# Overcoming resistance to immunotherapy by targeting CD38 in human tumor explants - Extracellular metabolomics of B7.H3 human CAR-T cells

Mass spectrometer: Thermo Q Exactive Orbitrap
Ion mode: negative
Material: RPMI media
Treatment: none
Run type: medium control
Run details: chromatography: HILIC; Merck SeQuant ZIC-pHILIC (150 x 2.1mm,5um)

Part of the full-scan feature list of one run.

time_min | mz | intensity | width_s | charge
4.80 | 510.081 | 4.0e5 | 24 | -
4.80 | 158.061 | 4.0e5 | 57 | -
4.80 | 125.024 | 3.9e5 | 36 | -
4.80 | 244.099 | 3.7e5 | 25 | -
4.80 | 261.106 | 3.4e5 | 44 | -
4.80 | 571.215 | 3.4e5 | 20 | -
4.80 | 240.051 | 2.8e5 | 31 | -
4.80 | 331.047 | 2.6e5 | 26 | -
4.82 | 221.066 | 1.3e6 | 33 | -
4.82 | 221.030 | 9.9e5 | 32 | -
4.82 | 541.112 | 9.8e5 | 28 | 1
4.82 | 258.076 | 5.2e5 | 24 | -
4.82 | 157.087 | 4.6e5 | 37 | -
4.82 | 161.009 | 3.5e5 | 24 | -
4.82 | 343.088 | 3.5e5 | 8 | -
4.82 | 225.040 | 3.2e5 | 29 | -
4.82 | 506.150 | 3.1e5 | 18 | -
4.84 | 219.106 | 2.5e6 | 40 | -
4.84 | 117.019 | 1.3e6 | 33 | -
4.84 | 322.077 | 7.5e5 | 40 | -
4.84 | 153.019 | 4.6e5 | 31 | -
4.84 | 350.036 | 4.3e5 | 23 | -
4.84 | 174.056 | 3.5e5 | 23 | -
4.84 | 78.136 | 2.7e5 | 18 | -
4.84 | 71.018 | 2.4e5 | 29 | -
4.86 | 164.079 | 1.6e6 | 16 | -
4.86 | 570.213 | 1.2e6 | 16 | -
4.86 | 204.064 | 1.1e6 | 13 | -
4.86 | 573.139 | 8.5e5 | 16 | -
4.86 | 171.030 | 7.6e5 | 36 | -
4.86 | 253.075 | 5.5e5 | 20 | -
4.86 | 233.092 | 5.5e5 | 46 | -
4.86 | 76.779 | 3.4e5 | 54 | -
4.86 | 164.016 | 3.2e5 | 10 | -
4.86 | 83.014 | 3.1e5 | 21 | -
4.86 | 458.149 | 2.5e5 | 16 | -
4.88 | 393.112 | 2.4e6 | 25 | -
4.88 | 454.065 | 2.1e6 | 17 | 1
4.88 | 595.172 | 1.9e6 | 15 | 1
4.88 | 265.074 | 1.1e6 | 29 | -
4.88 | 189.004 | 1.0e6 | 34 | -
4.88 | 546.154 | 8.1e5 | 17 | 1
4.88 | 165.069 | 8.0e5 | 16 | -
4.88 | 408.140 | 7.6e5 | 13 | -
4.88 | 156.075 | 6.2e5 | 15 | -
4.88 | 265.043 | 5.1e5 | 16 | -
4.88 | 258.007 | 4.9e5 | 18 | -
4.88 | 239.140 | 3.8e5 | 230 | -
4.88 | 659.222 | 3.4e5 | 20 | 1
4.88 | 78.137 | 3.2e5 | 18 | -
4.88 | 71.019 | 3.2e5 | 26 | -
4.88 | 281.098 | 3.1e5 | 18 | -
4.88 | 279.038 | 3.0e5 | 14 | -
4.88 | 128.054 | 2.9e5 | 29 | -
4.88 | 215.019 | 2.7e5 | 13 | -
4.90 | 101.024 | 1.4e6 | 25 | -
4.90 | 323.139 | 6.4e5 | 20 | 1
4.90 | 305.096 | 4.2e5 | 44 | -
4.90 | 351.132 | 3.5e5 | 11 | -
4.90 | 218.118 | 3.0e5 | 26 | -
4.90 | 135.971 | 2.7e5 | 79 | -
4.90 | 306.057 | 2.6e5 | 14 | -
4.92 | 76.970 | 1.7e6 | 105 | -
4.92 | 176.071 | 1.2e6 | 79 | -
4.92 | 323.106 | 9.4e5 | 54 | 1
4.92 | 173.009 | 9.3e5 | 29 | -
4.92 | 197.009 | 7.1e5 | 26 | -
4.92 | 141.019 | 6.1e5 | 33 | -
4.92 | 353.097 | 4.0e5 | 47 | -
4.92 | 312.094 | 3.4e5 | 30 | -
4.92 | 86.025 | 3.2e5 | 14 | -
4.92 | 146.061 | 2.6e5 | 21 | -
4.93 | 132.056 | 2.2e6 | 5 | -
4.93 | 148.051 | 2.0e6 | 6 | -
4.93 | 136.051 | 1.9e6 | 6 | -
4.93 | 122.036 | 1.9e6 | 5 | -
4.93 | 173.095 | 1.8e6 | 15 | -
4.93 | 163.062 | 1.7e6 | 5 | -
4.93 | 98.024 | 1.7e6 | 91 | -
4.93 | 134.036 | 1.5e6 | 5 | -
4.93 | 131.036 | 1.2e6 | 3 | -
4.93 | 175.062 | 1.2e6 | 6 | -
4.93 | 179.057 | 1.1e6 | 8 | -
4.93 | 192.066 | 1.0e6 | 24 | -
4.93 | 83.025 | 9.9e5 | 5 | -
4.93 | 150.067 | 9.9e5 | 10 | -
4.93 | 133.051 | 9.6e5 | 6 | -
4.93 | 125.035 | 8.5e5 | 5 | -
4.93 | 137.035 | 8.5e5 | 5 | -
4.93 | 164.047 | 8.3e5 | 5 | -
4.93 | 189.077 | 8.3e5 | 7 | -
4.93 | 124.051 | 8.2e5 | 5 | -
4.93 | 118.041 | 8.2e5 | 7 | -
4.93 | 192.048 | 8.1e5 | 28 | -
4.93 | 273.072 | 7.7e5 | 39 | -
4.93 | 139.051 | 6.9e5 | 6 | -
4.93 | 202.072 | 6.9e5 | 32 | -
4.93 | 144.030 | 6.4e5 | 65 | -
4.93 | 110.036 | 6.0e5 | 5 | -
4.93 | 157.051 | 6.0e5 | 8 | -
4.93 | 113.035 | 5.8e5 | 7 | -
4.93 | 99.020 | 5.5e5 | 5 | -
4.93 | 178.062 | 5.4e5 | 5 | -
4.93 | 150.056 | 5.3e5 | 31 | -
4.93 | 198.078 | 5.3e5 | 9 | -
4.93 | 126.031 | 4.8e5 | 6 | -
4.93 | 180.066 | 4.8e5 | 10 | -
4.93 | 191.057 | 4.7e5 | 8 | -
4.93 | 154.062 | 4.6e5 | 6 | -
4.93 | 140.046 | 4.4e5 | 6 | -
4.93 | 119.025 | 4.4e5 | 7 | -
4.93 | 231.141 | 4.3e5 | 28 | -
4.93 | 186.078 | 4.3e5 | 5 | -
4.93 | 96.009 | 4.2e5 | 6 | -
4.93 | 196.052 | 4.1e5 | 26 | -
4.93 | 153.030 | 4.0e5 | 15 | -
4.93 | 164.058 | 4.0e5 | 11 | -
4.93 | 188.056 | 3.7e5 | 18 | -
4.93 | 190.072 | 3.4e5 | 7 | -
4.93 | 126.019 | 3.3e5 | 13 | -
4.93 | 155.046 | 3.3e5 | 7 | -
4.93 | 435.134 | 3.2e5 | 14 | -
4.93 | 140.035 | 3.2e5 | 59 | -
4.93 | 118.066 | 3.1e5 | 20 | -
4.93 | 173.045 | 3.0e5 | 21 | -
4.93 | 149.035 | 3.0e5 | 7 | -
4.93 | 167.057 | 2.9e5 | 18 | -
4.93 | 642.153 | 2.8e5 | 26 | -
4.93 | 158.046 | 2.5e5 | 7 | -
4.95 | 162.056 | 5.5e5 | 77 | -
4.95 | 745.223 | 5.2e5 | 20 | 1
4.95 | 706.214 | 4.4e5 | 21 | -
4.95 | 244.119 | 3.7e5 | 37 | -
4.95 | 190.087 | 2.4e5 | 23 | -
4.97 | 266.118 | 9.5e5 | 18 | -
4.97 | 394.116 | 5.5e5 | 25 | -
4.97 | 410.087 | 5.0e5 | 17 | -
4.97 | 525.117 | 3.3e5 | 28 | 1
4.97 | 294.144 | 3.2e5 | 28 | -
4.97 | 451.027 | 3.0e5 | 18 | -
4.99 | 518.126 | 2.2e6 | 23 | 1
4.99 | 258.061 | 1.5e6 | 31 | 1
4.99 | 190.018 | 3.3e5 | 32 | -
4.99 | 317.051 | 3.2e5 | 31 | -
5.01 | 245.077 | 1.7e6 | 16 | -
5.01 | 208.061 | 4.4e5 | 32 | -
5.03 | 644.250 | 8.4e5 | 28 | -
5.03 | 615.233 | 3.2e5 | 45 | 1
5.03 | 396.113 | 3.0e5 | 39 | -
5.03 | 330.063 | 2.4e5 | 36 | -
5.07 | 88.040 | 3.4e5 | 47 | -
5.09 | 185.093 | 6.4e5 | 12 | -
5.09 | 130.051 | 5.1e5 | 39 | -
5.09 | 187.108 | 4.1e5 | 36 | -
5.09 | 645.254 | 2.8e5 | 28 | -
5.11 | 277.056 | 3.5e5 | 30 | -
5.11 | 525.066 | 3.1e5 | 46 | -
5.13 | 128.035 | 2.7e6 | 34 | -
5.13 | 188.986 | 1.0e6 | 20 | -
5.13 | 169.061 | 6.1e5 | 43 | -
5.13 | 435.063 | 4.3e5 | 14 | -
5.13 | 232.119 | 3.2e5 | 41 | -
5.13 | 102.056 | 2.7e5 | 55 | -
5.13 | 197.056 | 2.5e5 | 30 | -
5.15 | 91.040 | 2.1e6 | 5 | -
5.15 | 196.028 | 7.7e5 | 39 | -
5.15 | 172.098 | 3.4e5 | 45 | -
5.15 | 163.040 | 2.5e5 | 28 | -
5.18 | 82.954 | 3.4e5 | 20 | -
5.20 | 136.028 | 3.1e5 | 18 | -
5.22 | 293.143 | 1.5e6 | 41 | -
5.22 | 100.040 | 8.2e5 | 21 | -
5.22 | 247.045 | 6.8e5 | 60 | -
5.22 | 182.046 | 5.3e5 | 23 | -
5.22 | 241.035 | 5.1e5 | 44 | -
5.22 | 121.052 | 4.8e5 | 8 | -
5.22 | 132.056 | 4.4e5 | 7 | -
5.22 | 132.996 | 3.1e5 | 12 | -
5.22 | 163.062 | 2.9e5 | 6 | -
5.22 | 197.005 | 2.6e5 | 14 | -
5.22 | 145.052 | 2.4e5 | 16 | -
5.24 | 157.013 | 2.1e6 | 16 | -
5.24 | 117.036 | 1.0e6 | 16 | -
5.24 | 226.083 | 6.7e5 | 16 | -
5.24 | 293.051 | 6.6e5 | 20 | 1
5.24 | 289.104 | 2.8e5 | 24 | -
5.24 | 172.987 | 2.4e5 | 15 | -
5.26 | 367.081 | 5.3e5 | 13 | -
5.26 | 116.040 | 2.7e5 | 16 | -
5.28 | 552.164 | 1.0e6 | 15 | 1
5.28 | 285.025 | 2.4e5 | 36 | -
5.30 | 360.065 | 4.6e5 | 38 | -
5.32 | 160.061 | 5.2e5 | 57 | -
5.32 | 263.051 | 3.7e5 | 23 | -
5.32 | 390.130 | 2.5e5 | 23 | -
5.34 | 110.024 | 1.2e6 | 55 | -
5.34 | 103.999 | 3.8e5 | 168 | -
5.36 | 137.024 | 4.6e5 | 31 | -
5.36 | 123.902 | 3.6e5 | 53 | -
5.38 | 189.057 | 1.0e6 | 10 | -
